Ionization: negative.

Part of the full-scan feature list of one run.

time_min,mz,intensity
0.52,210.937,6.3e0
0.52,161.899,8.1e0
0.53,102.953,2.6e1
0.53,183.018,1.6e1
0.53,145.936,1.1e1
0.55,116.930,1.9e1
0.55,103.927,1.0e1
0.56,146.939,1.9e1
0.57,307.856,6.1e0
0.57,164.905,5.1e0
0.57,218.883,7.1e0
0.57,164.899,6.1e0
0.58,172.873,6.1e0
0.60,137.011,5.0e1
0.60,178.982,1.4e1
0.62,173.878,1.1e1
0.63,190.932,1.8e1
0.65,173.871,1.3e1
0.66,160.897,1.0e1
0.68,102.954,3.0e1
0.68,105.939,5.1e0
0.71,548.852,7.1e1
0.71,892.796,6.1e1
0.71,428.918,4.7e1
0.71,846.848,3.8e1
0.71,118.968,2.7e1
0.71,444.892,2.7e1
0.71,961.818,2.6e1
0.72,728.886,6.8e1
0.72,116.989,6.8e1
0.72,115.993,6.7e1
0.72,731.882,6.4e1
0.72,877.824,5.7e1
0.72,975.823,5.1e1
0.72,845.865,4.8e1
0.72,878.805,4.1e1
0.72,442.905,2.6e1
0.72,658.826,2.3e1
0.72,1235.768,2.0e1
0.73,858.829,6.8e1
0.73,146.961,6.2e1
0.73,778.810,5.4e1
0.73,749.836,4.1e1
0.73,1103.778,4.1e1
0.73,1005.790,3.1e1
0.73,574.847,2.7e1
0.78,952.612,5.8e1
0.85,434.809,6.3e1
0.87,107.996,6.4e1
0.88,102.057,5.4e1
0.89,367.106,5.8e1
0.90,738.932,5.1e1
0.90,299.035,3.7e1
0.90,154.001,2.4e1
0.90,135.032,6.5e1
0.91,211.905,2.8e1
0.91,394.955,2.3e1
0.92,360.725,5.1e1
0.93,549.060,3.6e1
0.94,728.215,4.1e1
0.95,835.118,5.5e1
0.95,129.022,5.4e1
0.95,194.941,4.6e1
0.95,207.053,3.4e1
0.95,719.031,3.3e1
0.96,161.047,5.5e1
0.96,491.997,4.9e1
0.96,165.911,3.5e1
0.98,165.914,3.9e1
0.98,775.005,2.6e1
0.99,362.723,5.7e1
0.99,820.165,3.8e1
0.99,703.961,3.7e1
0.99,224.807,1.7e1
1.00,750.880,2.4e1
1.01,116.932,1.3e1
1.01,804.970,1.5e1
1.02,173.013,6.2e1
1.02,748.887,4.2e1
1.02,614.945,2.3e1
1.02,117.022,1.5e1
1.03,535.036,4.6e1
1.03,368.821,4.0e1
1.03,270.849,2.6e1
1.03,135.030,2.1e1
1.04,342.115,5.5e1
1.04,549.049,2.6e1
1.04,702.957,9.1e0
1.05,163.062,1.4e1
1.06,286.809,3.6e1
1.06,607.082,1.9e1
1.07,789.004,1.3e1
1.07,116.008,1.2e1
1.08,766.829,1.1e1
1.09,568.042,2.8e1
1.09,111.009,1.4e1
1.11,112.991,2.9e1
1.11,401.954,2.1e1
1.11,737.070,1.1e1
1.11,343.943,8.1e0
1.12,137.013,4.1e1
1.12,376.034,1.8e1
1.12,189.010,1.8e1
1.12,174.018,1.0e1
1.13,417.954,5.4e1
1.13,296.930,9.4e0
1.14,399.948,4.1e1
1.14,289.941,1.2e1
1.14,534.876,6.1e0
1.15,566.043,3.6e1
1.15,288.075,1.4e1
1.16,167.886,9.1e0
1.17,177.038,1.2e1
1.18,272.092,6.8e1
1.18,840.995,1.1e1
1.18,862.193,2.5e1
1.18,143.050,2.2e1
1.18,338.075,2.1e1
1.18,233.930,1.6e1
1.19,307.086,4.4e1
1.19,179.049,2.7e1
1.20,128.037,2.6e1
1.20,479.961,2.3e1
1.20,183.021,1.2e1
1.21,288.068,2.9e1
1.21,704.067,2.5e1
1.21,116.010,1.5e1
1.21,160.011,8.1e0
1.22,574.014,3.8e1
1.22,112.988,2.8e1
1.22,741.043,2.7e1
1.22,358.815,1.9e1
1.23,401.959,4.4e1
1.23,417.960,3.3e1
1.23,326.919,2.6e1
1.23,375.019,1.1e1
1.23,419.958,1.1e1
1.23,1153.006,1.0e1
1.24,176.028,2.2e1
1.24,362.866,1.9e1
1.25,290.987,1.5e1
1.26,717.068,2.4e1
1.26,233.932,1.8e1
1.26,689.087,1.2e1
1.27,1024.154,3.7e1
1.27,665.099,1.1e1
1.27,682.808,1.0e1
1.28,458.982,4.1e1
1.28,128.042,2.3e1
1.28,357.898,2.0e1
1.28,103.924,1.2e1
1.28,854.949,1.1e1
1.28,706.049,9.3e0
1.28,164.900,6.1e0
1.29,286.816,2.0e1
1.29,410.944,1.2e1
1.29,186.862,1.4e1
1.29,644.187,1.3e1
1.29,101.029,8.1e0
1.30,781.239,6.3e1
1.30,248.855,3.6e1
1.30,360.334,2.0e1
1.30,163.061,1.9e1
1.30,541.921,1.2e1
1.31,781.061,5.8e1
1.31,346.053,5.1e1
1.31,1088.179,3.3e1
1.32,643.178,4.8e1
1.32,439.989,1.5e1
1.33,862.188,4.5e1
1.34,838.996,1.7e1
1.34,210.088,1.3e1
1.34,324.900,9.1e0
1.35,345.917,5.1e1
1.35,486.023,3.2e1
1.35,360.145,3.0e1
1.35,338.082,2.2e1
1.35,891.954,1.8e1
1.35,834.959,1.6e1
1.35,143.052,1.5e1
1.35,661.061,1.3e1
1.35,893.187,1.0e1
1.35,697.103,8.1e0
1.36,771.981,6.8e1
1.36,540.919,2.6e1
1.36,183.016,1.3e1
1.36,134.981,1.0e1
1.37,770.976,6.9e1
1.37,428.959,5.2e1
1.37,742.031,3.9e1
1.37,891.176,3.1e1
1.37,1133.034,3.0e1
1.37,410.949,2.8e1
1.37,179.998,1.7e1
1.38,1131.018,6.3e1
1.38,508.917,4.3e1
1.38,691.025,3.3e1
1.38,602.982,2.9e1
1.38,1155.002,2.6e1
1.38,527.958,2.5e1
1.38,855.969,1.8e1
1.38,278.078,1.8e1
1.38,734.094,1.0e1
1.38,874.976,9.1e0
1.39,1167.965,8.9e0
1.40,761.011,2.2e1
1.40,1423.161,5.0e1
1.40,439.992,4.0e1
1.40,290.993,3.4e1
1.40,152.900,3.4e1
1.40,412.949,1.2e1
1.41,359.234,5.5e1
1.41,1153.030,4.0e1
1.41,357.010,1.8e1
1.41,688.080,1.6e1
1.41,1128.030,1.5e1
1.42,868.946,5.0e1
1.42,137.011,4.4e1
1.42,743.035,4.0e1
1.42,766.010,2.4e1
1.42,1155.028,2.2e1
1.42,774.984,2.0e1
1.42,494.948,1.6e1
1.42,787.055,1.5e1
1.42,1383.174,1.4e1
1.42,260.024,1.3e1
1.43,359.775,5.3e1
1.43,721.046,4.1e1
1.43,400.003,2.1e1
1.43,341.120,1.5e1
1.43,602.956,1.0e1
1.44,1422.153,6.8e1
1.44,637.114,6.7e1
1.44,1690.301,5.5e1
1.44,1077.071,5.3e1
1.44,554.931,4.7e1
1.44,1384.167,3.5e1
1.44,1078.060,3.4e1
1.44,638.100,3.1e1
1.44,1693.256,2.1e1
1.44,441.995,2.0e1
1.44,763.056,2.0e1
1.44,745.054,1.6e1
1.44,727.010,8.1e0
1.45,359.628,4.9e1
1.45,853.961,2.5e1
1.45,479.972,2.0e1
1.45,143.050,5.8e1
1.45,720.029,5.6e1
1.45,288.069,4.4e1
1.45,458.959,3.4e1
1.45,1424.141,2.7e1
1.45,145.057,1.4e1
1.45,1437.057,1.4e1
1.46,210.092,6.2e1
1.46,689.079,5.8e1
1.46,1048.135,2.8e1
1.46,714.045,1.9e1
1.47,338.073,4.5e1
1.47,455.999,3.9e1
1.47,651.111,3.6e1
1.47,160.012,3.2e1
1.47,1062.107,2.5e1
1.47,841.127,2.3e1
1.47,413.954,1.7e1
1.47,801.000,1.0e1
1.48,853.950,2.6e1
1.49,179.050,4.2e1
1.49,1079.073,2.3e1
1.49,890.977,1.7e1
1.49,1331.259,1.3e1
1.49,546.854,1.1e1
1.49,1213.982,8.8e0
1.50,969.183,4.4e1
1.50,689.072,3.8e1
1.50,314.998,2.4e1
1.50,459.960,1.9e1
1.50,767.993,1.9e1
1.50,716.024,1.8e1
1.51,565.045,4.9e1
1.51,787.027,1.6e1
1.51,1160.069,1.5e1
1.51,1120.056,1.0e1
1.51,692.001,3.2e1
1.51,766.987,1.3e1
1.51,792.986,1.2e1
1.52,899.091,3.0e1
1.52,813.965,1.5e1
1.52,606.894,1.4e1
1.53,1198.174,3.4e1
1.53,1059.097,3.2e1
1.53,479.965,2.0e1
1.53,756.606,1.4e1
1.53,422.040,8.9e0
1.54,541.057,5.3e1
1.54,111.010,3.0e1
1.54,540.905,2.4e1
1.54,241.010,1.5e1
1.55,588.016,2.8e1
1.55,400.009,2.4e1
1.55,330.983,1.9e1
1.55,1382.222,1.4e1
1.55,477.968,1.3e1
1.56,1381.196,1.9e1
1.56,1154.008,4.6e1
1.56,523.019,3.7e1
1.56,191.025,1.8e1
1.56,429.958,1.8e1
1.56,330.989,1.5e1
1.56,186.864,9.1e0
1.57,868.959,5.3e1
1.57,891.187,2.5e1
1.57,616.979,1.2e1
1.58,602.970,3.8e1
1.58,180.000,3.2e1
1.58,1098.090,1.5e1
1.59,743.018,6.3e1
1.59,1136.026,4.3e1
1.59,363.033,2.8e1
1.59,266.904,1.3e1
1.60,608.917,2.1e1
1.60,225.871,1.3e1
1.61,360.721,2.9e1
1.61,458.958,2.4e1
1.61,482.911,2.3e1
1.61,168.896,2.1e1
1.61,1139.038,1.3e1
1.61,1250.216,1.1e1
1.62,428.959,6.9e1
1.62,834.974,3.8e1
1.62,400.003,3.6e1
1.62,475.945,3.3e1
1.62,766.976,2.4e1
1.62,1511.056,2.3e1
1.62,874.935,1.3e1
1.62,965.935,9.5e0
1.62,1153.014,4.3e1
1.62,1128.008,3.1e1
1.62,145.054,1.8e1
1.62,1118.050,1.7e1
1.62,1530.026,1.6e1
1.62,905.893,1.1e1
1.62,1104.054,6.5e0
1.63,692.016,5.6e1
1.63,520.093,2.9e1
1.63,1226.998,2.4e1
1.63,101.028,1.5e1
1.63,970.177,1.4e1
1.64,508.916,4.9e1
1.64,807.940,3.7e1
1.64,838.983,2.6e1
1.64,429.962,1.4e1
1.64,1140.009,1.4e1
1.65,358.712,5.0e1
1.65,765.983,4.1e1
1.65,774.975,3.9e1
1.65,836.977,2.5e1
1.65,820.181,2.2e1
1.65,484.921,1.9e1
1.65,179.890,1.4e1
1.66,438.993,6.0e1
1.66,345.914,5.8e1
1.66,834.981,5.4e1
1.66,870.954,4.2e1
1.66,762.131,3.6e1
1.66,1099.124,1.9e1
1.66,841.915,1.2e1
1.66,117.023,1.1e1
1.66,390.023,9.1e0
1.67,195.038,6.9e1
1.67,638.119,3.5e1
1.67,606.881,3.2e1
1.67,520.081,2.9e1
1.67,1228.003,2.3e1
1.67,1488.055,2.2e1
1.67,481.920,1.4e1
1.67,1557.079,1.0e1
1.67,411.954,8.1e0
1.67,359.395,7.0e1
1.67,227.029,6.8e1
1.67,850.954,5.3e1
1.67,1116.059,5.0e1
1.67,1154.024,4.4e1
1.67,1115.075,4.3e1
1.67,891.201,2.5e1
1.67,456.004,2.3e1
1.67,1250.227,1.9e1
1.67,552.059,1.8e1
1.67,164.974,1.5e1
1.68,278.075,5.4e1
1.68,345.922,5.2e1
1.68,180.001,4.9e1
1.68,360.537,4.4e1
1.68,851.943,3.4e1
1.68,852.953,3.3e1
1.68,250.853,2.1e1
1.68,734.086,1.3e1
1.68,820.981,1.1e1
1.68,892.177,1.1e1
1.69,359.624,6.3e1
